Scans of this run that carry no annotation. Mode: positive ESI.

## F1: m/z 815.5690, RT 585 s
strong (>30%): 815.567
weak (<5%): 117.093 175.136 186.127 337.110 447.291 505.333

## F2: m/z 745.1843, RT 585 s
strong (>30%): 745.183
medium (5-30%): 438.295 496.336
weak (<5%): 115.078 117.095 157.105 157.126 380.247 467.309 475.292

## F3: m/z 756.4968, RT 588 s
strong (>30%): 756.499
medium (5-30%): 755.450

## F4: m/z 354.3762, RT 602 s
strong (>30%): 354.376
medium (5-30%): 88.078

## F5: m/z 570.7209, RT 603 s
strong (>30%): 570.722
medium (5-30%): 138.092 174.074 175.073 249.066 568.495
weak (<5%): 232.116

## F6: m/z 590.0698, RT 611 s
strong (>30%): 590.067
weak (<5%): 203.097 249.060 447.304

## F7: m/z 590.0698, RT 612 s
strong (>30%): 590.067
weak (<5%): 155.079 174.074 203.093 204.092 261.141 300.161 389.251 540.284 563.390

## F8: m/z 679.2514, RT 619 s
strong (>30%): 337.108 365.138
medium (5-30%): 338.109 366.141 677.416

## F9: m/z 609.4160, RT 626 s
strong (>30%): 609.415
weak (<5%): 99.083 117.093 174.074 175.136 203.096 204.094 232.115 233.113 249.075 261.135 351.230 365.149 389.251 447.295 467.311 505.332 563.375

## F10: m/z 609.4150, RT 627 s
strong (>30%): 609.415
weak (<5%): 117.091 175.069 175.093 203.095 232.113 262.137 328.179 365.146 371.246 380.249 389.245 409.270 438.287 447.293 467.312 467.808 481.236 505.342 563.371

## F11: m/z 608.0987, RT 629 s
strong (>30%): 117.093 174.075 203.093 204.090 232.114 233.117 365.137 371.247 389.247 409.269 409.775 438.293 447.297 467.815

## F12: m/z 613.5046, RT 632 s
strong (>30%): 613.505
medium (5-30%): 609.747 610.083 610.417
weak (<5%): 99.081 108.084 115.076 389.243 610.752

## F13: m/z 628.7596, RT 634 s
strong (>30%): 628.761
weak (<5%): 115.074 232.113 286.884 505.338 563.379 625.045

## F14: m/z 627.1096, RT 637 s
strong (>30%): 624.037
medium (5-30%): 117.094 204.092 389.262 447.298 505.334 542.010 623.031 625.042
weak (<5%): 157.100 174.074 175.131 186.126 203.097 232.118 233.177 380.246 438.287 477.990 479.998 496.326 541.017 560.025 623.386 624.385

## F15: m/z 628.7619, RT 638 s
strong (>30%): 628.762
weak (<5%): 108.086 115.075 117.093 156.076 174.071 175.071 175.136 186.132 203.093 232.116 233.115 249.065 286.886 307.105 371.241 380.249 389.251 409.267 423.200 429.282 438.292 447.297 467.319 467.819 481.236 496.330 505.339 506.338 554.383 563.380 621.423 622.433

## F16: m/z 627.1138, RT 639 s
strong (>30%): 624.036
medium (5-30%): 174.073 203.099 505.332 542.017 623.034 625.039
weak (<5%): 215.150 261.139 389.257 438.286 438.794 447.297 496.336 541.000 563.368 621.418 624.381 625.389

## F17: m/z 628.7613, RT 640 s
strong (>30%): 628.762
weak (<5%): 117.091 174.071 175.071 203.093 204.094 209.036 232.113 233.176 261.132 313.204 351.228 380.248 389.253 409.272 409.767 438.283 438.793 447.299 467.311 467.806 496.341 505.337 525.352 563.383 564.380 604.336 612.418 621.424 622.420 625.384

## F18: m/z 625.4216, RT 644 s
strong (>30%): 622.032
medium (5-30%): 540.008 623.035
weak (<5%): 477.991 558.018

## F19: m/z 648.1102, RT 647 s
strong (>30%): 337.109 648.110
weak (<5%): 157.123 232.114 338.108 447.282 467.310 505.342

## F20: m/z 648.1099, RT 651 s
strong (>30%): 648.110
medium (5-30%): 337.107 447.296
weak (<5%): 87.048 155.078 157.123 174.074 175.132 186.126 203.096 232.117 233.175 261.136 313.200 331.215 338.110 351.225 380.249 389.252 409.267 409.772 438.291 438.793 467.310 496.335 496.835 505.339 525.853 563.378 621.420 622.414

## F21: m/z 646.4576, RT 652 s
strong (>30%): 117.092 203.093 232.116 233.117 337.108 380.248 389.253 409.266 438.290 447.294 467.309 467.818 496.331 505.334 525.353 525.859 563.378 621.418
medium (5-30%): 99.081 155.078 174.077 186.126 233.174 261.138 313.202 351.229 380.748 429.285 438.788 496.838 506.328 539.278 564.381 622.421

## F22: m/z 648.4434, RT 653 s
strong (>30%): 648.442
medium (5-30%): 337.107 447.295
weak (<5%): 117.093 174.075 175.071 175.135 186.125 203.092 290.159 313.202 338.111 371.237 380.244 389.254 390.251 409.269 409.771 438.291 438.794 448.296 467.308 467.819 495.318 496.336 496.831 505.339 525.356 525.849 554.370 563.381 564.379 621.424 622.425

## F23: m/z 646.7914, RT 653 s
strong (>30%): 174.071 203.094 232.115 337.107 380.249 389.257 409.268 438.290 438.793 447.297 467.311 505.335 563.382 621.417
medium (5-30%): 117.094 157.103 175.130 186.132 204.089 249.063 261.136 273.193 331.212 371.244 408.260 409.765 467.818 487.326 496.330 497.337 525.357 564.386 565.387 597.309 603.913 622.428

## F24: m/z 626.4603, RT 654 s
strong (>30%): 623.035
medium (5-30%): 541.013 624.036
weak (<5%): 476.997 559.021

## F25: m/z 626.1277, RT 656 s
strong (>30%): 623.034
medium (5-30%): 541.010 622.031 624.036
weak (<5%): 478.996

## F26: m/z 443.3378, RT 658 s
strong (>30%): 443.336
medium (5-30%): 441.324
weak (<5%): 179.070 389.166

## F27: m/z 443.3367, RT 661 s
strong (>30%): 443.336
medium (5-30%): 399.228 441.324
weak (<5%): 259.040 389.160

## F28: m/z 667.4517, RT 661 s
strong (>30%): 667.457
medium (5-30%): 261.134 351.232 409.273 438.283 447.305 525.352 664.486

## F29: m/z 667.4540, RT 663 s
strong (>30%): 667.455
medium (5-30%): 447.295 467.315
weak (<5%): 157.120 175.133 203.094 351.227 389.250 438.294 438.795 496.333 505.327 563.377 621.418 664.477

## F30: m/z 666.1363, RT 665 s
strong (>30%): 117.094 174.076 331.206 380.246 389.251 409.267 409.766 438.291 447.296 467.308 496.340 505.344 554.376 563.380 663.463
medium (5-30%): 175.133 203.097 467.816 496.824 506.334 525.349 525.846 621.419 664.491

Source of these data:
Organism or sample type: Homo sapiens
Instrument: maXis
Preparation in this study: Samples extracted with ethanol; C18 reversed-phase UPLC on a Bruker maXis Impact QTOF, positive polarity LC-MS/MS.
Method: C18 RP-UPLC maXis Impact positive mode
Clinical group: healthy late preterm infant
Material: skin swab
